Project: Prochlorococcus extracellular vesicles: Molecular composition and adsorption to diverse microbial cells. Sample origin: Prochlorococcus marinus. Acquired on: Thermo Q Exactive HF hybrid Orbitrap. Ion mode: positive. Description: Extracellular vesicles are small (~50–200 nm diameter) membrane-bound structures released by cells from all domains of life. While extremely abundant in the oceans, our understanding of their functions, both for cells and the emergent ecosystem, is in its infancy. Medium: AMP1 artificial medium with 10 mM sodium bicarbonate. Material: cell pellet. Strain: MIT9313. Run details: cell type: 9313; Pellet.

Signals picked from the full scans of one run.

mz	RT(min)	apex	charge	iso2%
108.081	11.70	6.2e4	-	-
113.108	11.70	5.9e4	-	-
317.063	11.72	6.5e5	-	-
334.090	11.72	2.7e5	-	-
352.100	11.72	2.5e5	-	-
134.081	11.72	2.0e5	-	-
194.103	11.72	1.5e5	-	-
751.161	11.72	8.2e4	-	-
241.155	11.72	8.2e4	-	-
245.201	11.72	5.6e4	-	-
146.092	11.73	5.5e5	-	-
111.067	11.73	2.4e5	-	-
168.069	11.73	1.1e5	-	-
188.093	11.73	1.0e5	-	-
172.037	11.73	9.1e4	-	-
154.061	11.73	6.3e4	-	-
193.134	11.73	5.8e4	-	-
86.061	11.75	2.6e5	-	-
116.071	11.75	1.2e5	-	-
214.100	11.75	1.1e5	-	-
100.040	11.75	1.0e5	-	-
400.244	11.75	9.8e4	-	-
87.067	11.75	7.1e4	-	-
182.092	11.75	6.8e4	-	-
171.088	11.75	6.7e4	-	-
115.060	11.75	6.3e4	-	-
205.108	11.75	6.0e4	-	-
405.180	11.76	1.6e5	-	-
172.071	11.76	1.4e5	-	-
88.087	11.76	1.0e5	-	-
120.056	11.76	7.6e4	-	-
169.097	11.76	7.2e4	-	-
174.087	11.76	6.9e4	-	-
387.075	11.78	5.8e5	-	-
552.090	11.78	5.3e5	1	38
194.085	11.78	3.9e5	1	-
718.194	11.78	2.3e5	2	-
129.077	11.78	1.9e5	-	-
247.048	11.78	1.9e5	-	-
190.071	11.78	1.4e5	-	-
401.070	11.78	1.4e5	-	-
259.081	11.78	1.4e5	-	-
203.053	11.78	1.0e5	-	-
853.179	11.78	9.7e4	-	-
425.114	11.78	9.0e4	-	-
760.177	11.78	8.7e4	-	-
268.067	11.78	7.7e4	-	-
705.163	11.78	7.5e4	2	-
545.157	11.78	7.5e4	-	-
415.211	11.78	6.3e4	-	-
349.132	11.80	5.9e5	1	-
681.149	11.80	5.1e5	1	31
702.266	11.80	4.7e5	1	-
424.130	11.80	4.2e5	1	-
289.092	11.80	3.9e5	-	-
177.051	11.80	3.6e5	-	-
198.097	11.80	3.0e5	-	-
769.210	11.80	2.8e5	1	28
242.223	11.80	2.6e5	-	-
267.083	11.80	2.6e5	-	-
106.050	11.80	2.5e5	-	-
707.711	11.80	2.5e5	-	-
342.140	11.80	2.1e5	-	-
533.155	11.80	1.8e5	-	-
305.071	11.80	1.5e5	-	-
867.283	11.80	1.5e5	2	-
307.102	11.80	1.5e5	-	-
207.062	11.80	1.3e5	-	-
743.186	11.80	1.2e5	-	-
138.055	11.80	1.2e5	-	-
219.061	11.80	1.0e5	-	-
184.045	11.80	9.8e4	-	-
226.056	11.80	9.6e4	-	-
316.088	11.80	8.1e4	-	-
257.051	11.80	7.8e4	-	-
245.186	11.80	7.7e4	-	-
547.136	11.80	7.6e4	2	-
115.039	11.80	6.6e4	-	-
199.181	11.80	6.6e4	-	-
141.138	11.80	5.7e4	-	-
422.097	11.81	5.4e5	1	-
411.098	11.81	4.6e5	1	-
729.188	11.81	4.5e5	1	26
536.150	11.81	4.2e5	2	-
723.187	11.81	3.9e5	1	-
189.123	11.81	2.9e5	-	-
105.074	11.81	1.6e5	-	-
168.065	11.81	1.6e5	-	-
447.147	11.81	1.4e5	-	-
354.108	11.81	1.3e5	-	-
428.088	11.81	1.3e5	-	-
158.092	11.81	1.3e5	-	-
298.077	11.81	1.2e5	-	-
470.135	11.81	1.1e5	-	-
103.098	11.81	1.0e5	-	-
95.025	11.81	6.3e4	-	-
446.187	11.81	6.2e4	-	-
198.185	11.81	6.2e4	-	-
158.096	11.81	5.9e4	-	-
186.222	11.81	5.6e4	-	-
85.029	11.83	6.2e5	-	-
343.123	11.83	5.5e5	1	-
525.167	11.83	5.1e5	2	-
163.060	11.83	4.5e5	-	-
696.225	11.83	2.9e5	2	-
140.068	11.83	2.6e5	-	-
204.087	11.83	2.4e5	-	-
490.090	11.83	2.2e5	1	-
388.077	11.83	1.6e5	-	-
109.029	11.83	1.5e5	-	-
215.094	11.83	1.2e5	-	-
208.046	11.83	1.1e5	-	-
387.088	11.83	1.1e5	-	-
854.180	11.83	8.0e4	-	-
302.055	11.83	7.3e4	-	-
162.076	11.83	6.9e4	-	-
313.176	11.83	6.5e4	-	-
124.025	11.83	5.9e4	-	-
122.097	11.83	5.5e4	-	-
99.045	11.84	1.4e5	-	-
335.082	11.84	1.3e5	-	-
469.116	11.84	1.0e5	-	-
389.072	11.84	8.3e4	-	-
228.196	11.84	7.9e4	-	-
811.444	11.84	7.8e4	-	-
105.043	11.84	6.8e4	-	-
172.108	11.84	6.3e4	-	-
366.912	11.84	5.8e4	-	-
189.113	11.84	5.6e4	-	-
90.056	11.86	4.2e5	-	-
130.061	11.86	1.2e5	-	-
193.109	11.86	1.1e5	-	-
223.977	11.86	6.0e4	-	-
123.067	11.87	3.1e5	-	-
94.546	11.87	2.1e5	-	-
175.098	11.87	1.7e5	-	-
780.735	11.87	1.5e5	2	-
173.082	11.87	7.8e4	-	-
190.107	11.89	5.1e5	-	-
876.233	11.89	4.2e5	1	43
854.262	11.89	3.1e5	1	27
620.662	11.89	2.4e5	2	-
609.678	11.89	2.3e5	2	-
226.180	11.89	1.2e5	-	-
161.082	11.89	1.2e5	-	-
706.171	11.89	1.1e5	-	-
91.055	11.89	9.6e4	-	-
769.751	11.89	9.4e4	2	-
187.108	11.89	6.7e4	-	-
490.177	11.90	5.8e5	1	-
131.118	11.90	4.5e5	-	-
142.061	11.90	3.5e5	-	-
528.124	11.90	3.3e5	-	-
575.142	11.90	1.7e5	-	-
694.184	11.90	1.6e5	2	-
270.148	11.90	1.3e5	-	-
812.139	11.90	1.2e5	-	-
184.083	11.90	1.1e5	-	-
230.140	11.90	7.5e4	-	-
132.077	11.90	7.1e4	-	-
298.097	11.90	6.7e4	-	-
534.128	11.92	3.1e5	1	-
189.087	11.92	1.6e5	-	-
482.127	11.92	1.5e5	-	-
607.642	11.92	1.4e5	2	-
659.200	11.92	1.4e5	-	-
155.081	11.92	1.1e5	-	-
596.116	11.92	1.1e5	-	-
779.700	11.92	1.1e5	-	-
768.716	11.92	9.5e4	-	-
141.085	11.92	8.5e4	-	-
464.117	11.92	8.5e4	-	-
411.066	11.92	8.1e4	-	-
523.131	11.92	7.7e4	-	-
126.077	11.92	7.5e4	-	-
205.074	11.92	7.3e4	-	-
221.088	11.92	6.5e4	-	-
225.196	11.92	6.5e4	-	-
219.097	11.93	2.7e5	-	-
175.108	11.93	1.6e5	-	-
697.146	11.93	1.1e5	-	-
163.123	11.93	1.1e5	-	-
681.170	11.95	5.0e5	1	47
244.166	11.95	2.4e5	-	-
156.042	11.95	1.5e5	-	-
273.148	11.95	1.5e5	-	-
180.062	11.95	1.5e5	-	-
828.222	11.95	1.1e5	-	-
596.657	11.95	1.1e5	-	-
171.185	11.95	1.1e5	-	-
164.093	11.95	9.0e4	-	-
108.058	11.95	8.8e4	-	-
224.055	11.95	8.7e4	-	-
84.012	11.95	7.2e4	-	-
154.072	11.95	6.9e4	-	-
272.172	11.96	3.2e5	-	-
850.193	11.96	1.5e5	1	69
268.250	11.96	1.3e5	-	-
124.051	11.96	1.0e5	-	-
115.059	11.96	9.6e4	-	-
142.120	11.96	9.5e4	-	-
155.093	11.96	8.5e4	-	-
186.160	11.96	6.8e4	-	-
186.222	11.96	5.9e4	-	-
486.086	11.98	1.1e5	-	-
207.079	11.98	8.4e4	-	-
194.104	11.98	6.3e4	-	-
159.113	11.98	5.8e4	-	-
176.093	11.99	4.0e5	-	-
336.053	11.99	3.7e5	1	24
398.041	11.99	1.0e5	-	-
286.151	11.99	7.9e4	-	-
158.129	11.99	7.3e4	-	-
510.612	11.99	7.2e4	-	-
125.071	12.01	5.7e5	-	-
357.027	12.01	2.6e5	-	-
192.024	12.01	2.0e5	-	-
107.061	12.01	1.2e5	-	-
110.060	12.01	1.2e5	-	-
231.083	12.01	1.0e5	-	-
848.121	12.01	9.1e4	-	-
447.347	12.01	8.4e4	-	-
359.148	12.01	8.3e4	-	-
355.041	12.01	6.7e4	-	-
85.042	12.01	5.8e4	-	-
664.117	12.02	6.6e5	1	-
268.060	12.02	4.4e5	-	-
149.058	12.02	4.1e5	-	-
464.136	12.02	3.7e5	1	18
633.159	12.02	3.6e5	1	35
229.067	12.02	3.0e5	-	-
131.034	12.02	2.1e5	-	-
270.094	12.02	1.9e5	-	-
138.027	12.02	1.7e5	-	-
180.098	12.02	1.2e5	-	-
508.091	12.02	1.2e5	-	-
486.607	12.02	1.1e5	-	-
359.024	12.02	1.0e5	-	-
497.594	12.02	1.0e5	2	-
671.107	12.02	9.4e4	-	-
328.068	12.02	9.2e4	-	-
571.619	12.02	9.1e4	-	-
509.076	12.02	8.0e4	-	-
128.071	12.02	7.9e4	-	-
143.120	12.02	7.6e4	-	-
847.123	12.02	7.5e4	-	-
243.006	12.02	6.9e4	-	-
156.113	12.02	6.0e4	-	-
139.050	12.02	6.0e4	-	-
227.034	12.04	4.0e5	-	-
655.128	12.04	4.0e5	1	51
275.098	12.04	3.6e5	1	21
333.061	12.04	3.0e5	-	-
677.097	12.04	2.7e5	1	76
188.067	12.04	2.2e5	-	-
172.061	12.04	2.1e5	-	-
502.083	12.04	1.6e5	-	-
594.400	12.04	1.5e5	-	-
208.075	12.04	1.2e5	-	-
131.047	12.04	1.1e5	-	-
148.527	12.04	1.1e5	-	-
147.596	12.04	1.1e5	-	-
475.121	12.04	1.0e5	2	-
624.092	12.04	9.9e4	-	-
396.056	12.04	9.1e4	-	-
560.133	12.04	8.9e4	2	-
625.091	12.04	8.7e4	2	-
681.095	12.04	8.6e4	-	-
234.040	12.04	8.6e4	-	-
508.073	12.04	8.4e4	-	-
612.604	12.04	7.8e4	-	-
802.181	12.04	7.3e4	-	-
241.155	12.04	6.9e4	-	-
686.631	12.04	6.6e4	-	-
252.108	12.06	6.4e5	-	-
380.079	12.06	3.9e5	-	-
294.060	12.06	1.9e5	-	-
613.105	12.06	1.6e5	2	-
339.053	12.06	1.5e5	-	-
295.114	12.06	1.1e5	-	-
693.077	12.06	1.0e5	-	-
687.130	12.06	9.4e4	-	-
412.579	12.06	8.2e4	-	-
264.090	12.06	7.5e4	-	-
202.090	12.06	7.3e4	-	-
153.114	12.06	6.5e4	-	-
158.097	12.06	6.4e4	-	-
445.165	12.06	5.6e4	-	-
128.082	12.07	3.3e5	-	-
401.053	12.07	1.0e5	-	-
697.618	12.07	9.7e4	2	-
146.081	12.07	8.1e4	-	-
623.592	12.07	7.7e4	-	-
123.055	12.09	5.1e5	-	-
293.064	12.09	2.2e5	-	-
154.990	12.09	1.7e5	-	-
357.064	12.09	1.6e5	-	-
126.055	12.09	1.5e5	-	-
526.085	12.09	9.6e4	-	-
309.041	12.09	9.0e4	-	-
125.090	12.09	7.1e4	-	-
361.047	12.09	6.7e4	-	-
233.038	12.10	6.2e5	-	-
308.040	12.10	1.4e5	-	-
402.061	12.10	1.3e5	-	-
438.069	12.10	1.1e5	-	-
358.028	12.10	7.6e4	-	-
291.029	12.12	2.2e5	-	-
350.054	12.12	1.4e5	-	-
235.036	12.12	9.6e4	-	-
232.004	12.12	8.0e4	-	-
292.030	12.12	7.5e4	-	-
327.037	12.12	6.0e4	-	-
472.090	12.13	1.2e5	-	-
317.064	12.15	7.2e4	-	-
325.049	12.16	1.9e5	-	-
366.064	12.16	9.7e4	-	-
304.069	12.16	8.9e4	-	-
388.045	12.16	8.0e4	-	-
141.006	12.16	7.1e4	-	-
305.065	12.18	8.2e4	-	-
249.108	12.19	2.4e5	-	-
458.074	12.19	1.1e5	-	-
203.114	12.21	7.3e4	-	-
223.021	12.23	6.2e4	-	-
323.039	12.24	8.8e4	-	-
272.018	12.26	1.0e5	-	-
344.012	12.26	7.2e4	-	-
333.016	12.26	6.2e4	-	-
260.049	12.27	9.5e4	-	-
414.048	12.27	8.2e4	-	-
219.023	12.29	5.2e5	1	-
104.107	12.29	1.7e5	-	-
178.009	12.29	1.5e5	-	-
422.089	12.29	1.4e5	-	-
370.058	12.29	1.3e5	-	-
577.096	12.29	1.3e5	1	-
217.067	12.29	7.9e4	-	-
228.028	12.29	7.2e4	-	-
313.031	12.29	7.1e4	-	-
484.039	12.29	6.4e4	-	-
311.034	12.30	5.7e5	-	-
177.051	12.30	4.5e5	1	16
444.059	12.30	3.9e5	1	31
88.040	12.30	3.5e5	-	-
254.045	12.30	2.9e5	-	-
352.048	12.30	2.5e5	1	31
218.077	12.30	2.1e5	-	-
256.078	12.30	1.5e5	-	-
296.058	12.30	1.5e5	-	-
384.038	12.30	1.4e5	1	-
599.064	12.30	1.4e5	-	-
198.085	12.30	1.2e5	-	-
305.029	12.30	1.1e5	-	-
466.041	12.30	1.1e5	1	-
296.116	12.30	1.1e5	-	-
294.025	12.30	9.8e4	-	-
228.991	12.30	9.2e4	-	-
600.066	12.30	8.9e4	-	-
601.064	12.30	7.3e4	-	-
200.103	12.30	7.1e4	-	-
410.038	12.30	7.1e4	-	-
278.014	12.30	7.1e4	-	-
279.011	12.30	7.1e4	-	-
368.025	12.30	6.9e4	-	-
324.034	12.30	6.9e4	-	-
331.110	12.30	6.7e4	-	-
178.046	12.30	5.9e4	-	-
114.055	12.30	5.7e4	-	-
278.047	12.32	4.8e5	-	-
322.037	12.32	2.7e5	-	-
343.011	12.32	1.8e5	-	-
221.041	12.32	1.7e5	-	-
279.048	12.32	1.7e5	-	-
280.045	12.32	1.5e5	-	-
215.051	12.32	1.1e5	-	-
239.099	12.32	9.9e4	-	-
115.059	12.32	9.1e4	-	-
338.035	12.32	7.7e4	-	-
454.028	12.32	7.4e4	-	-
213.018	12.32	7.0e4	-	-
280.126	12.32	6.5e4	-	-
352.015	12.34	8.3e4	-	-
235.092	12.34	6.7e4	-	-
277.013	12.35	2.6e5	-	-
336.038	12.35	1.9e5	-	-
665.101	12.35	1.1e5	-	-
217.989	12.37	9.3e4	-	-
337.039	12.37	7.8e4	-	-
152.039	12.40	9.2e4	-	-
144.081	12.40	5.7e4	-	-
162.103	12.45	5.9e4	-	-
194.059	12.46	2.6e5	-	-
245.113	12.48	1.9e5	-	-
108.081	12.48	6.5e4	-	-
246.080	12.49	5.3e5	1	-
227.081	12.49	2.9e5	-	-
267.061	12.49	9.5e4	-	-
226.047	12.49	7.8e4	-	-
340.618	12.51	2.0e5	2	-
